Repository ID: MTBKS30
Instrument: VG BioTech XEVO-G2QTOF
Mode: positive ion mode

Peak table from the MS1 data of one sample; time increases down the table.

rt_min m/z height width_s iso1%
5.06 765.125 2.4e2 8 -
5.06 1171.356 2.3e2 5 -
5.06 207.136 1.7e2 5 -
5.06 530.189 1.6e2 4 -
5.06 197.155 1.2e2 6 -
5.08 175.148 2.4e2 4 -
5.08 1153.379 2.1e2 4 -
5.08 235.172 2.1e2 6 -
5.08 197.117 1.4e2 8 -
5.08 463.168 1.4e2 12 -
5.10 1251.320 4.0e2 5 -
5.10 726.387 2.8e2 8 -
5.10 153.129 2.4e2 7 -
5.10 628.161 2.3e2 6 -
5.10 325.276 1.3e2 13 -
5.11 725.352 3.0e2 11 -
5.11 211.166 1.3e2 7 -
5.11 550.210 1.3e2 10 -
5.11 139.109 1.3e2 9 -
5.15 311.239 2.2e2 6 -
5.15 188.957 1.5e2 18 -
5.16 650.189 2.3e2 4 -
5.16 1017.361 1.7e2 10 -
5.16 512.207 1.5e2 6 -
5.18 590.136 3.9e2 6 -
5.18 307.256 1.5e2 7 -
5.20 645.251 4.6e2 4 -
5.20 449.105 2.9e2 17 -
5.21 110.019 2.9e2 5 -
5.22 463.192 2.1e2 9 -
5.22 237.184 1.2e2 5 -
5.24 157.999 1.8e2 9 -
5.24 323.257 1.4e2 9 -
5.24 623.137 1.3e2 10 -
5.24 519.198 1.9e2 6 -
5.24 643.190 1.6e2 5 -
5.25 169.975 2.0e2 12 -
5.29 633.182 2.1e2 6 -
5.31 530.223 2.7e2 8 -
5.31 819.281 2.2e2 9 -
5.31 225.150 1.8e2 9 -
5.31 190.958 1.4e2 14 -
5.33 209.153 3.0e2 11 -
5.33 749.120 2.3e2 10 -
5.33 793.099 1.7e2 7 -
5.33 223.167 1.3e2 12 -
5.35 125.059 3.5e2 6 -
5.35 632.276 2.8e2 10 -
5.35 467.225 1.9e2 8 -
5.37 650.189 2.8e2 10 -
5.37 139.115 1.6e2 10 -
5.37 157.123 1.5e2 13 -
5.41 130.966 2.9e2 5 -
5.41 149.133 2.3e2 8 -
5.42 167.142 3.5e2 3 -
5.42 185.154 2.6e2 3 -
5.42 619.284 1.3e2 5 -
5.42 112.017 3.6e2 5 -
5.42 549.214 2.9e2 2 -
5.42 169.088 1.9e2 9 -
5.42 690.231 1.6e2 2 -
5.42 497.223 1.4e2 7 -
5.42 137.093 1.3e2 10 -
5.43 158.003 2.3e2 6 -
5.43 495.217 1.8e2 8 -
5.43 155.105 1.8e2 29 -
5.43 211.171 1.3e2 11 -
5.44 659.381 1.9e2 7 -
5.44 481.229 1.5e2 8 -
5.45 487.195 3.7e2 4 -
5.45 555.134 3.3e2 7 -
5.45 499.236 2.3e2 10 -
5.45 567.234 1.6e2 9 -
5.45 95.084 1.5e2 11 -
5.45 580.178 1.3e2 14 -
5.45 269.169 1.2e2 4 -
5.47 153.128 2.8e2 15 -
5.47 317.195 2.7e2 4 -
5.47 127.038 2.0e2 6 -
5.47 595.176 1.6e2 8 -
5.47 247.172 1.5e2 5 -
5.49 1290.333 4.5e2 7 -
5.49 500.199 4.4e2 6 -
5.49 1072.413 2.8e2 9 -
5.49 1135.352 1.6e2 8 -
5.49 195.138 1.5e2 14 -
5.49 275.195 1.3e2 10 -
5.49 503.218 1.2e2 10 -
5.54 1153.380 3.7e2 10 -
5.54 191.145 2.5e2 12 -
5.54 765.130 2.2e2 9 -
5.54 809.102 2.1e2 8 -
5.58 223.171 1.3e2 10 -
5.58 761.113 1.3e2 8 -
5.58 130.007 1.2e2 7 -
5.60 524.258 2.9e2 3 -
5.60 259.204 2.8e2 9 -
5.60 147.931 1.7e2 8 -
5.60 729.182 1.6e2 9 -
5.60 766.125 1.3e2 9 -
